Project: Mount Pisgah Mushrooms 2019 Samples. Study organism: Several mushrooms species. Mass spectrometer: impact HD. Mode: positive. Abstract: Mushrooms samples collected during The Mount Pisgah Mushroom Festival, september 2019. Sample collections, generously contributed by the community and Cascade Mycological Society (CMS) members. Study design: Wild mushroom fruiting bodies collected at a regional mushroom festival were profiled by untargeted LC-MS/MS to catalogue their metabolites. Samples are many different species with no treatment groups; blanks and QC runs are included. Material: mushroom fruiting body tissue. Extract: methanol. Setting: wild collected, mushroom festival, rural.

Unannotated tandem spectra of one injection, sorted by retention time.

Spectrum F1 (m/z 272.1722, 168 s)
70.033|6% 81.043|6% 84.999|54% 86.066|7% 102.065|9% 103.011|17% 109.035|5% 111.053|7% 120.053|11% 129.075|6% 130.069|6% 132.054|14% 137.073|6% 160.061|5% 162.091|100% 163.093|6% 185.028|6% 194.128|6% 212.148|11% 213.095|22% 218.997|6% 272.169|15%

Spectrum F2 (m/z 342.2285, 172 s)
70.034|24% 86.067|54% 87.073|6% 110.044|14% 116.044|8% 120.055|13% 126.000|6% 127.011|6% 130.062|6% 138.069|6% 170.053|7% 180.075|6% 183.096|6% 183.129|21% 185.080|19% 185.145|18% 225.082|6% 229.138|100% 230.142|8% 231.157|6% 300.142|6% 309.074|6%

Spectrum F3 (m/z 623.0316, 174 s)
125.967|4% 289.931|5% 331.943|10% 351.951|7% 393.963|19% 395.960|4% 413.970|11% 415.965|11% 455.983|16% 457.977|6% 475.990|18% 477.984|28% 540.004|92% 541.005|9% 558.016|28% 623.031|100%

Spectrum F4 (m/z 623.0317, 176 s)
289.932|6% 329.947|4% 331.945|8% 351.952|8% 353.947|4% 373.955|4% 393.963|17% 395.956|4% 413.971|12% 415.966|12% 455.981|19% 457.977|6% 475.989|18% 477.985|34% 540.004|95% 541.007|10% 558.014|28% 623.031|100%

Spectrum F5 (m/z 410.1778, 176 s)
86.067|5% 99.992|4% 110.045|6% 120.056|7% 122.000|7% 127.010|5% 127.086|4% 136.053|4% 146.003|11% 159.062|100% 160.066|20% 161.057|6% 166.072|4% 186.082|5% 197.110|5% 200.019|17% 220.048|4% 230.033|5% 248.044|6% 266.054|6% 374.151|4% 392.164|6%

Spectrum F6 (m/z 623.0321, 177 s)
287.935|4% 289.930|8% 290.916|5% 329.948|4% 331.944|10% 351.952|8% 353.949|5% 393.964|22% 395.958|4% 413.971|10% 415.967|11% 455.982|20% 457.979|5% 475.990|20% 477.985|37% 540.003|94% 541.006|12% 558.015|30% 623.032|100%

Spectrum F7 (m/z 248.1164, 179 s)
67.022|4% 71.054|2% 75.991|4% 81.040|3% 86.961|2% 88.976|14% 97.073|4% 99.053|3% 102.994|2% 104.973|4% 107.058|2% 109.074|15% 122.001|4% 127.087|9% 159.062|100% 160.065|6% 161.058|3%

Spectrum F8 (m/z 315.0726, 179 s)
70.034|5% 110.046|5% 112.063|4% 114.029|4% 120.028|4% 120.054|8% 123.058|3% 125.999|3% 128.046|13% 129.076|4% 130.041|3% 130.979|3% 159.067|6% 169.043|5% 170.133|7% 183.072|3% 185.078|4% 186.081|4% 192.020|100% 193.023|6% 199.067|5% 283.047|19%

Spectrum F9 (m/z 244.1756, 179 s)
72.050|4% 82.037|6% 84.051|100% 85.054|5% 86.958|3% 88.977|12% 95.056|2% 99.053|4% 102.064|77% 103.064|3% 107.058|3% 109.072|6% 124.050|3% 127.086|6% 130.061|38% 159.062|61% 187.054|7% 197.078|3% 198.165|5% 215.088|6% 225.070|2% 228.060|4%

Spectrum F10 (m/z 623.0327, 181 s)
125.966|4% 269.921|5% 287.935|5% 289.930|8% 329.948|4% 331.945|10% 333.938|4% 351.952|7% 353.946|6% 373.957|5% 393.963|22% 413.970|12% 415.966|12% 455.983|18% 457.976|6% 475.989|23% 477.986|37% 478.982|6% 540.004|89% 541.007|10% 558.015|30% 623.031|100%

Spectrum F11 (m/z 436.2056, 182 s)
69.038|4% 70.033|5% 84.014|4% 86.068|4% 86.959|3% 111.090|5% 115.990|21% 120.055|4% 129.040|4% 130.028|5% 143.989|21% 144.991|3% 162.000|100% 163.004|9% 179.028|4% 183.129|3% 185.080|4% 187.095|40% 188.099|4% 233.103|3% 290.129|11% 361.173|9%

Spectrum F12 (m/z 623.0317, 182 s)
289.931|4% 290.915|4% 331.944|8% 351.951|7% 393.963|16% 413.971|10% 415.965|14% 455.984|17% 457.981|5% 475.989|20% 477.985|31% 540.003|82% 541.008|9% 558.015|28% 623.031|100%

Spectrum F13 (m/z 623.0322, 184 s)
125.966|5% 289.932|4% 331.944|9% 351.950|8% 353.947|5% 373.957|5% 393.963|22% 413.969|15% 415.967|10% 455.983|16% 457.978|5% 475.989|23% 477.984|34% 478.984|6% 540.004|90% 541.008|10% 558.014|31% 623.032|100%

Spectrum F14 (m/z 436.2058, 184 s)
84.015|5% 111.090|7% 115.990|20% 129.041|7% 130.026|21% 143.065|12% 143.988|20% 145.038|7% 159.065|17% 161.078|15% 162.001|100% 163.003|9% 169.082|6% 177.012|7% 186.112|9% 187.096|34% 188.099|6% 204.124|5% 272.116|21% 290.129|22% 307.157|6% 361.171|20%

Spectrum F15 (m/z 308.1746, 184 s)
107.022|5% 119.023|4% 120.055|3% 121.039|3% 123.019|6% 131.025|2% 135.992|2% 136.052|3% 139.016|2% 146.037|11% 147.022|4% 148.053|100% 149.056|6% 153.018|10% 165.033|4% 166.036|1% 183.047|1% 194.061|6% 202.123|4% 231.045|2% 235.163|2% 259.048|1%

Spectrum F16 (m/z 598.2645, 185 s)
96.999|11% 127.087|10% 130.026|29% 159.062|83% 162.001|13% 164.051|12% 179.029|18% 194.062|11% 202.109|16% 208.042|100% 226.054|17% 238.056|74% 245.044|16% 256.066|36% 257.070|10% 274.078|34% 287.130|44% 288.114|10% 290.129|10% 305.142|20% 512.202|33% 542.219|10%

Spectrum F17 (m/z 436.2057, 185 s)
69.038|8% 84.014|10% 86.997|8% 111.090|8% 112.013|8% 115.991|27% 129.041|14% 130.026|52% 143.066|30% 143.988|26% 145.038|14% 159.063|35% 161.078|47% 162.001|100% 163.003|8% 169.083|18% 177.012|19% 186.112|22% 187.096|22% 272.118|41% 290.129|28% 361.170|24%

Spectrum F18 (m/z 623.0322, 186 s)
331.944|7% 333.940|4% 351.953|6% 353.948|5% 393.964|18% 413.971|11% 415.965|10% 455.982|14% 457.979|5% 475.989|19% 477.985|31% 540.004|77% 541.003|8% 558.015|27% 623.032|100%

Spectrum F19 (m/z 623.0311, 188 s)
289.933|6% 290.917|5% 315.073|5% 331.945|9% 351.951|7% 393.963|20% 413.970|13% 415.965|12% 455.983|18% 475.989|15% 477.985|35% 478.979|5% 540.004|92% 541.008|11% 558.014|29% 623.032|100%

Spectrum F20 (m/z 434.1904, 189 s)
75.991|7% 84.014|4% 99.052|4% 115.990|5% 120.056|5% 127.087|13% 128.089|3% 129.041|4% 130.025|5% 142.008|5% 143.989|7% 159.062|100% 160.066|12% 161.060|3% 162.000|25% 179.029|21% 185.078|3% 202.108|13% 233.042|7% 287.129|18% 288.128|4% 359.156|7%

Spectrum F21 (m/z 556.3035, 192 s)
120.054|3% 127.008|27% 129.079|4% 145.020|5% 185.079|60% 186.085|24% 209.101|4% 417.212|4% 435.224|13% 436.228|4% 451.222|5% 453.239|59% 454.240|23% 455.244|7% 494.303|9% 497.230|4% 498.236|3% 510.291|5% 512.312|100% 513.315|34% 514.318|12% 556.304|5%

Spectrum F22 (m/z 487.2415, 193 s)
70.033|2% 110.045|10% 116.045|4% 156.055|13% 158.070|3% 159.065|3% 175.099|10% 185.077|2% 186.086|3% 229.137|2% 357.171|9% 384.203|2% 385.164|4% 420.277|3% 438.288|14% 439.290|7% 440.306|3% 466.288|4% 469.234|3% 484.299|53% 485.299|27% 487.240|100%

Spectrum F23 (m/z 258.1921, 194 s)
69.038|14% 69.998|3% 79.025|2% 81.004|2% 81.039|3% 84.054|2% 86.067|13% 88.011|22% 97.039|2% 98.068|100% 99.073|7% 116.081|72% 117.084|4% 127.009|3% 130.977|2% 141.049|2% 144.079|41% 145.082|6% 166.049|2% 171.129|2% 182.077|2% 212.182|9%

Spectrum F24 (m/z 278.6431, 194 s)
95.032|42% 95.057|13% 105.044|10% 111.054|10% 121.039|10% 126.000|10% 127.008|100% 128.011|10% 138.104|19% 150.104|19% 151.088|15% 162.081|16% 165.028|18% 171.002|35% 171.095|9% 185.079|24% 186.086|84% 224.106|10% 230.080|41% 232.164|63% 261.128|11% 273.127|11%

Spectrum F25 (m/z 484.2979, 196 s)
84.050|2% 95.032|3% 110.045|26% 111.052|3% 112.061|3% 156.054|19% 157.062|3% 158.071|3% 175.096|3% 211.116|3% 420.279|2% 421.267|4% 436.275|47% 437.277|13% 438.290|22% 439.293|8% 440.303|3% 464.275|2% 466.284|4% 467.288|2% 482.282|100% 484.298|71%

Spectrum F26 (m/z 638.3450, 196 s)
86.068|6% 120.055|4% 129.077|5% 136.053|3% 164.988|3% 169.076|2% 185.074|2% 269.121|3% 376.207|2% 409.248|23% 410.255|8% 535.279|35% 536.283|11% 537.270|3% 538.287|3% 549.252|4% 551.274|100% 552.277|32% 553.279|10% 579.263|3% 636.318|3% 638.344|22%

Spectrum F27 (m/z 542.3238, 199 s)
125.999|3% 127.008|25% 128.011|2% 145.020|5% 171.002|2% 184.070|3% 185.079|80% 186.084|20% 187.077|4% 230.080|5% 249.127|2% 321.153|5% 403.234|3% 421.246|11% 422.249|3% 437.244|2% 480.321|4% 481.323|2% 498.333|100% 499.335|34% 500.334|9% 542.321|2%

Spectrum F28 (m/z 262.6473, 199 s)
81.040|9% 83.056|6% 93.041|6% 105.044|4% 107.058|6% 109.074|6% 119.060|5% 124.991|12% 126.000|4% 127.008|100% 128.010|5% 145.019|6% 145.054|8% 149.110|4% 171.002|4% 185.078|8% 186.087|57% 187.089|8% 191.045|7% 230.080|21% 231.082|4% 249.128|8%

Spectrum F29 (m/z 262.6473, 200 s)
79.026|7% 83.055|6% 91.024|6% 93.042|12% 99.993|8% 105.042|13% 120.055|16% 124.993|9% 127.007|100% 143.005|11% 145.053|11% 151.091|6% 171.004|10% 177.040|6% 185.078|7% 186.086|72% 188.124|8% 189.131|6% 230.079|19% 232.075|6% 261.115|13% 261.146|7%

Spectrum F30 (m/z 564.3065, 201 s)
86.066|5% 129.078|5% 148.995|4% 157.112|4% 164.987|8% 186.094|4% 235.117|4% 236.120|5% 317.191|4% 335.208|18% 402.255|4% 461.240|44% 462.240|11% 463.253|6% 475.218|12% 477.234|100% 478.238|45% 479.235|9% 480.233|5% 505.231|5% 562.303|6% 564.306|16%

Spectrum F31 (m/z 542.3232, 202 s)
125.999|3% 127.008|26% 128.009|2% 145.020|6% 184.071|4% 185.079|86% 186.085|24% 187.078|3% 230.080|6% 249.128|2% 303.143|2% 321.152|6% 403.235|4% 421.246|13% 422.248|4% 437.242|7% 438.246|2% 480.321|6% 496.316|4% 498.332|100% 499.335|33% 500.332|8%

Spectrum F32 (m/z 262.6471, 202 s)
79.023|6% 91.024|6% 93.043|5% 99.994|4% 107.060|4% 109.075|7% 124.993|10% 126.001|4% 127.007|100% 128.009|8% 129.005|4% 143.004|5% 145.020|5% 145.053|9% 151.089|4% 170.999|6% 185.078|8% 186.086|58% 187.090|4% 191.042|4% 230.078|19% 249.127|6%

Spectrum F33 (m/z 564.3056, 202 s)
147.984|2% 148.992|5% 163.979|3% 164.989|6% 195.081|2% 207.061|3% 248.113|4% 317.198|4% 319.212|2% 335.209|16% 336.214|3% 459.225|2% 461.240|37% 462.241|11% 463.237|3% 475.223|4% 477.236|100% 478.239|32% 479.236|8% 505.232|5% 520.316|2% 564.306|18%

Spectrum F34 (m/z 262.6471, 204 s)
81.039|8% 83.056|5% 91.025|9% 95.059|7% 108.055|6% 109.074|9% 110.044|10% 124.990|12% 127.008|100% 128.013|10% 143.004|6% 145.022|7% 151.090|5% 156.056|6% 170.055|7% 185.078|21% 186.087|58% 187.091|8% 229.066|8% 230.081|12% 238.090|20% 261.116|5%

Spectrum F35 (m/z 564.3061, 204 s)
148.991|5% 164.987|3% 207.063|3% 333.193|3% 335.210|14% 336.213|5% 359.133|3% 459.225|14% 460.229|3% 461.239|38% 462.239|13% 475.220|15% 476.222|5% 477.235|100% 478.238|27% 479.237|9% 503.209|3% 505.229|8% 506.226|3% 520.315|3% 562.291|9% 564.305|18%

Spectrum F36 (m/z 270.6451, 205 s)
81.040|4% 93.041|4% 95.057|3% 99.993|4% 107.057|5% 109.074|4% 125.999|4% 127.008|100% 128.010|8% 129.003|5% 133.077|3% 149.110|3% 151.089|8% 152.990|3% 165.106|4% 171.002|8% 185.079|23% 186.086|79% 187.089|9% 230.079|26% 231.081|4% 249.126|4%

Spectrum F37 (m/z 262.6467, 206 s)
81.041|4% 93.041|5% 95.058|4% 99.993|4% 105.041|3% 110.045|3% 121.075|6% 126.001|5% 127.008|100% 128.010|6% 129.001|4% 133.079|5% 135.091|4% 143.003|4% 151.089|4% 171.003|6% 179.125|3% 185.078|13% 186.086|54% 187.088|4% 230.079|13% 261.126|6%

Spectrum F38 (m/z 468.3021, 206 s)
83.055|5% 99.051|4% 110.045|66% 119.060|5% 121.076|4% 125.070|5% 139.086|7% 156.054|73% 157.059|6% 171.081|4% 185.078|8% 230.079|5% 277.202|5% 309.158|4% 402.271|6% 420.278|36% 421.281|13% 422.297|24% 423.296|12% 424.304|5% 466.285|99% 468.304|100%

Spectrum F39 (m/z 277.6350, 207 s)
81.040|6% 83.055|7% 93.041|9% 123.019|6% 126.000|12% 127.008|100% 128.008|8% 139.051|5% 143.004|4% 170.054|4% 177.069|5% 185.079|36% 186.086|99% 187.090|10% 188.082|5% 191.088|4% 193.101|4% 209.091|9% 230.078|15% 243.159|5% 249.128|8% 268.171|4%

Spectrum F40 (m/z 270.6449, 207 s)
83.056|8% 93.042|5% 95.057|9% 126.000|10% 127.008|100% 128.010|10% 151.090|23% 152.990|12% 159.094|5% 165.028|5% 165.108|6% 171.002|27% 185.078|26% 186.087|56% 211.112|7% 227.078|8% 230.079|34% 233.095|6% 245.092|11% 247.110|5% 261.127|14% 263.102|11%

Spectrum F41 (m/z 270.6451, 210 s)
81.040|5% 83.055|6% 95.021|10% 95.057|4% 97.073|5% 107.022|7% 119.060|5% 126.000|9% 127.008|100% 128.010|6% 149.073|5% 152.989|8% 163.091|9% 170.053|5% 170.108|6% 171.001|22% 185.079|44% 186.086|61% 187.088|7% 223.116|24% 230.079|22% 249.128|4%

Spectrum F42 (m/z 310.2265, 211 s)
81.041|13% 82.037|12% 93.042|11% 95.018|14% 95.056|14% 120.057|13% 125.071|12% 127.008|12% 131.024|20% 133.075|15% 135.094|10% 151.087|12% 180.119|9% 185.082|9% 186.095|12% 192.119|13% 264.219|12% 290.199|57% 292.216|100% 293.215|24% 308.211|63% 310.225|74%

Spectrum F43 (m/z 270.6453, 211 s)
93.041|10% 95.020|7% 105.042|9% 107.060|7% 124.992|11% 125.999|11% 127.008|100% 131.062|8% 149.072|10% 151.010|9% 151.090|6% 152.989|23% 163.091|10% 164.019|7% 165.026|11% 171.001|63% 185.079|17% 186.086|47% 230.079|30% 233.092|8% 249.127|12% 250.129|7%

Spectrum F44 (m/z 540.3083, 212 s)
127.008|27% 145.021|11% 185.078|15% 186.086|12% 193.102|6% 211.115|10% 223.117|5% 230.078|4% 293.198|10% 419.230|9% 421.248|4% 435.223|6% 437.241|100% 438.245|28% 439.244|6% 453.237|7% 481.229|5% 494.301|10% 496.316|61% 497.319|19% 498.329|14% 499.328|6%

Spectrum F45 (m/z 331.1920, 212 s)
109.038|8% 112.086|3% 118.039|7% 127.007|15% 127.087|3% 132.056|13% 135.092|2% 139.008|2% 143.049|4% 144.058|100% 145.060|7% 146.036|21% 147.041|2% 156.059|3% 158.131|3% 170.040|3% 171.071|7% 188.052|15% 211.072|3% 217.079|6% 235.074|3% 312.163|3%

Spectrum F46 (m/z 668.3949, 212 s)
109.038|10% 127.007|18% 145.020|8% 199.094|4% 211.074|5% 235.073|11% 240.137|19% 253.086|6% 268.133|7% 283.158|16% 312.161|12% 356.151|4% 421.245|12% 422.251|4% 547.316|8% 565.323|4% 606.389|5% 622.028|4% 624.404|100% 625.406|43% 626.407|10% 668.398|4%

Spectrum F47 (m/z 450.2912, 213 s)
83.055|5% 95.032|1% 95.057|1% 110.045|36% 111.053|7% 112.060|3% 121.075|1% 136.039|2% 139.051|2% 156.054|35% 157.063|7% 175.077|2% 277.204|1% 386.273|2% 404.283|35% 405.285|9% 406.295|4% 407.304|1% 432.276|1% 447.275|3% 448.273|1% 450.290|100%

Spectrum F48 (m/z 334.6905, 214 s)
81.039|5% 97.073|7% 109.038|76% 119.059|6% 125.072|12% 127.007|100% 139.010|8% 143.005|5% 151.088|7% 171.002|6% 185.079|6% 186.087|6% 193.061|6% 211.072|18% 235.074|20% 253.086|15% 277.203|9% 294.151|10% 303.140|9% 312.162|76% 313.166|9% 321.152|11%

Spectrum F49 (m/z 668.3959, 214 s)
109.038|13% 127.007|23% 145.020|5% 199.096|4% 235.074|13% 240.138|16% 241.142|4% 253.085|6% 268.134|7% 283.159|23% 312.163|12% 421.243|9% 529.305|3% 547.318|10% 548.320|5% 565.331|5% 606.396|6% 607.397|4% 622.031|4% 624.405|100% 625.406|33% 626.405|16%

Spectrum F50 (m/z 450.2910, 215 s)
83.057|18% 95.032|5% 95.057|4% 109.046|4% 110.045|69% 111.051|10% 125.070|4% 127.007|6% 136.037|20% 139.050|4% 156.054|57% 157.061|13% 158.069|4% 163.090|4% 404.282|37% 405.281|13% 406.296|8% 409.195|4% 433.286|4% 447.274|10% 448.272|5% 450.292|100%

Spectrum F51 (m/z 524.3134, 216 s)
110.043|2% 127.007|19% 145.019|7% 185.080|5% 186.085|3% 209.093|31% 210.099|4% 211.090|2% 263.106|3% 277.202|3% 385.222|5% 403.235|38% 404.238|11% 405.241|3% 419.229|3% 421.246|100% 422.249|24% 423.250|9% 437.240|3% 480.321|87% 481.323|25% 482.319|7%

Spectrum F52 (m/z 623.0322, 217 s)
289.930|5% 331.943|9% 351.953|6% 353.946|4% 393.963|16% 413.970|9% 415.967|11% 455.984|13% 457.981|4% 475.990|15% 477.985|33% 540.004|79% 541.006|8% 558.015|26% 623.032|100%

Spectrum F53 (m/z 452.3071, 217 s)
95.030|4% 95.058|3% 110.045|99% 111.047|5% 127.007|4% 130.062|2% 144.075|3% 156.055|100% 157.057|13% 185.080|4% 186.079|4% 386.272|9% 404.276|3% 406.300|15% 407.305|4% 408.311|4% 431.254|3% 432.280|26% 433.282|6% 435.289|4% 450.287|8% 452.307|41%

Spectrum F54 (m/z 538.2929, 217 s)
127.007|11% 145.020|11% 149.075|3% 185.077|5% 193.103|5% 209.096|5% 291.181|3% 293.199|4% 303.221|4% 392.175|4% 417.214|4% 435.225|100% 436.229|22% 437.236|13% 438.235|5% 451.220|6% 478.304|3% 479.215|4% 494.301|77% 495.303|28% 496.308|13% 538.296|4%

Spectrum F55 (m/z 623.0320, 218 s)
269.923|5% 289.931|4% 291.926|4% 331.944|12% 351.950|6% 353.945|4% 393.964|17% 395.959|4% 413.970|13% 415.967|13% 455.983|16% 457.979|5% 475.989|16% 477.986|31% 540.003|86% 541.004|10% 558.015|30% 623.032|100%

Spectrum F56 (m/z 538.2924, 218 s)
99.054|8% 111.053|3% 124.993|4% 127.008|22% 145.020|14% 177.069|4% 185.079|10% 186.087|5% 193.103|7% 209.095|8% 291.183|5% 392.180|6% 417.215|6% 435.226|100% 436.227|27% 437.235|8% 451.221|6% 479.219|7% 494.302|76% 495.303|30% 496.307|11% 538.293|6%

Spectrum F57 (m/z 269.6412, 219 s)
105.042|12% 124.992|9% 127.008|50% 133.077|8% 136.039|7% 137.071|9% 152.990|11% 165.028|19% 165.106|8% 168.060|7% 171.001|20% 177.028|6% 185.054|9% 186.087|19% 195.036|14% 211.035|6% 225.050|41% 226.141|15% 230.079|15% 243.061|100% 244.065|7% 253.046|8%

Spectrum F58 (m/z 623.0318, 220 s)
125.966|4% 269.923|5% 289.929|5% 290.914|4% 291.926|4% 331.943|10% 333.937|4% 351.951|8% 373.955|4% 393.962|18% 395.959|4% 413.971|14% 415.967|10% 455.982|19% 457.978|7% 475.990|20% 477.984|34% 478.982|5% 540.004|91% 541.005|10% 558.015|27% 623.031|100%

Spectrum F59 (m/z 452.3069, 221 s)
83.031|1% 83.056|4% 93.016|1% 95.032|4% 95.058|1% 110.045|46% 111.051|5% 112.060|4% 137.022|1% 139.052|1% 149.109|1% 156.055|44% 157.060|5% 175.077|1% 388.290|2% 391.288|1% 406.300|37% 407.302|12% 408.313|6% 409.320|2% 434.298|2% 452.307|100%

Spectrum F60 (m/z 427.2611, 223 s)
72.049|4% 110.041|2% 115.061|3% 116.044|3% 118.062|5% 123.054|2% 127.007|1% 142.062|2% 145.081|1% 165.109|2% 185.078|1% 193.068|1% 211.137|2% 226.129|1% 258.100|2% 272.139|2% 303.219|2% 314.261|2% 424.296|2% 425.243|11% 425.304|2% 427.261|100%

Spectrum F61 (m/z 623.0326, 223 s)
269.925|4% 289.931|6% 331.942|8% 333.941|4% 351.952|7% 353.948|5% 393.965|18% 395.961|4% 413.969|10% 415.965|9% 455.982|13% 457.978|4% 475.989|19% 477.985|32% 540.004|86% 541.006|11% 558.016|26% 623.031|100%

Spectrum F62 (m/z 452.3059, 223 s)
83.055|7% 84.051|10% 95.057|7% 110.045|69% 123.029|12% 127.010|7% 137.022|19% 156.056|70% 157.058|9% 185.077|9% 243.072|19% 244.078|7% 262.167|11% 276.189|6% 279.199|7% 325.200|9% 378.150|15% 388.297|7% 404.282|7% 406.299|28% 434.287|15% 452.306|100%

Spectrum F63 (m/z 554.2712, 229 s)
127.008|15% 133.079|12% 154.111|13% 172.999|21% 184.054|100% 185.079|19% 193.104|15% 195.120|13% 269.160|40% 277.202|14% 351.243|18% 353.222|35% 354.225|18% 369.184|15% 387.200|17% 451.257|52% 477.238|14% 495.248|39% 510.331|40% 511.334|23% 512.340|19% 552.325|18%
